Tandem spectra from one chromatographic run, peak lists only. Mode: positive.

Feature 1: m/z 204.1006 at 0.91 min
95.0114 6
102.9677 7
131.0840 6
141.0623 5
147.0441 7
148.0749 15
157.0221 8
157.1003 6
158.0615 5
167.0179 5
167.9091 5
168.9226 5
174.0905 5
176.1089 100
177.1092 12
178.1260 6
185.9321 6
204.0988 11

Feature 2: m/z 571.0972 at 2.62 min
226.0251 5
293.0143 14
301.0727 100
302.0758 18

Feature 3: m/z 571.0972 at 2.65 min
293.0154 17
301.0724 100
302.0752 11

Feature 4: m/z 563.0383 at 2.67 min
191.0241 8
204.0403 8
224.0020 5
271.0303 12
279.0894 8
293.0128 100
294.0180 9
297.9798 6
301.0769 7
315.9155 6
344.9984 15
363.0132 16
401.0398 6
429.9614 7
434.9470 5
439.0705 6
489.0464 6
539.0088 6

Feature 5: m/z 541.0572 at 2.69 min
108.0463 19
116.0300 7
156.0106 100
157.0356 9
249.0072 7
271.0315 65
272.0411 8
273.0269 10
293.9256 8
338.1268 6
371.0737 7
379.4334 7
388.9722 7
389.9956 7
409.0990 6
426.2627 8
452.0506 7
466.9258 7

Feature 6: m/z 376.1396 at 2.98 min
198.0930 100
199.0955 11
214.0884 28
215.0902 4
226.0860 44
227.0879 11
228.1060 8
254.0820 18
300.1293 17
302.9478 6
340.2225 5

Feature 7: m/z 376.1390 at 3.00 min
156.0200 5
198.0920 100
199.0924 12
210.0646 4
214.0877 27
215.0902 5
226.0856 79
227.0913 8
228.0969 8
254.0851 12
300.1243 16
322.9640 11
342.9779 6
358.9872 18
360.9928 6

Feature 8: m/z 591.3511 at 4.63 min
233.1331 21
234.1362 4
278.1902 100
279.1933 20

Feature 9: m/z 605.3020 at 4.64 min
129.0712 7
150.0826 5
151.0116 5
179.0829 9
191.0888 11
207.0140 5
207.1432 7
233.1323 16
234.1396 13
278.1910 100
279.1927 20
327.9166 6
365.0407 5
404.8266 6
424.0781 6
448.0051 5
490.7939 7
506.9558 5

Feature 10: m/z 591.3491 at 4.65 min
233.1312 21
234.1346 6
278.1916 100
279.1951 15

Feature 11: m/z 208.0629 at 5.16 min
91.0558 5
103.0629 6
105.0370 5
109.1417 8
128.9853 4
129.0121 7
150.9749 6
151.0344 6
156.0798 4
160.9926 6
161.0644 4
180.0787 4
182.1019 5
184.1137 100
185.1170 15
188.0793 5
196.1084 8
198.0277 4

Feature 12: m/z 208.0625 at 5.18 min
123.0422 12
134.0931 14
155.0009 12
171.0340 10
184.1141 100
185.1180 18

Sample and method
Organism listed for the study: Homo sapiens
MS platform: maXis
Study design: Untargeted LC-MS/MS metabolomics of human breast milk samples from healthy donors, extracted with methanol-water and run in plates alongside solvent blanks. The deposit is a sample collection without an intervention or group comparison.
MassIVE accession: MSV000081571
